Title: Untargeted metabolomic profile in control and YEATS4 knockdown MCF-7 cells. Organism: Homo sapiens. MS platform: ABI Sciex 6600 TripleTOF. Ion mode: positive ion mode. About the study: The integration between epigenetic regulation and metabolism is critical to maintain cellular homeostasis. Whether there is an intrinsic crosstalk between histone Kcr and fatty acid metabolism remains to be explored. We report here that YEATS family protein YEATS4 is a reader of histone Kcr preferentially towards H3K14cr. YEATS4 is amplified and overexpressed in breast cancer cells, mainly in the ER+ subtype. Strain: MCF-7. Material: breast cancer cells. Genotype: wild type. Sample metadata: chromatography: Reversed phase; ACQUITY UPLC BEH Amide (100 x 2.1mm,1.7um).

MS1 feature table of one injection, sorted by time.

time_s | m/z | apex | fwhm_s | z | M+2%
87 | 119.038 | 2.0e3 | 19 | - | -
87 | 831.608 | 5.4e3 | 25 | - | -
87 | 890.699 | 2.1e3 | 24 | - | -
88 | 344.240 | 2.6e3 | 22 | 1 | -
89 | 861.656 | 5.2e3 | 20 | - | -
89 | 865.684 | 2.3e3 | 18 | - | -
89 | 309.149 | 2.1e3 | 20 | - | -
89 | 102.057 | 1.8e3 | 8 | - | -
89 | 244.272 | 1.3e4 | 21 | 1 | -
89 | 147.081 | 3.3e3 | 7 | - | -
89 | 829.592 | 2.0e3 | 24 | - | -
89 | 327.213 | 1.7e3 | 8 | - | -
90 | 830.604 | 9.2e3 | 22 | - | -
90 | 820.618 | 5.5e3 | 20 | - | -
90 | 818.602 | 4.2e3 | 13 | - | -
90 | 285.108 | 2.3e3 | 33 | - | -
90 | 823.637 | 2.3e3 | 22 | 1 | -
90 | 803.583 | 1.3e3 | 18 | - | -
90 | 891.701 | 1.3e3 | 18 | 1 | -
90 | 72.082 | 1.3e3 | 12 | - | -
91 | 860.652 | 9.3e3 | 24 | - | -
91 | 83.062 | 2.3e3 | 6 | - | -
91 | 709.577 | 1.4e3 | 21 | - | -
91 | 288.210 | 1.5e3 | 6 | 1 | -
92 | 822.633 | 4.4e3 | 23 | - | -
92 | 625.543 | 2.9e3 | 18 | - | -
92 | 821.622 | 2.8e3 | 22 | - | -
92 | 848.650 | 2.4e3 | 18 | 1 | -
92 | 819.607 | 2.1e3 | 20 | - | -
93 | 838.661 | 4.1e3 | 24 | - | -
93 | 828.586 | 3.3e3 | 20 | - | -
93 | 649.543 | 1.3e3 | 21 | 1 | -
93 | 258.169 | 2.6e3 | 9 | - | -
93 | 850.665 | 1.3e3 | 22 | 1 | -
94 | 790.570 | 1.2e4 | 17 | - | -
94 | 107.063 | 6.2e3 | 9 | - | -
94 | 385.288 | 3.0e3 | 18 | - | -
94 | 388.269 | 2.8e3 | 21 | 1 | -
94 | 538.188 | 1.9e3 | 6 | - | -
94 | 626.547 | 1.5e3 | 20 | - | -
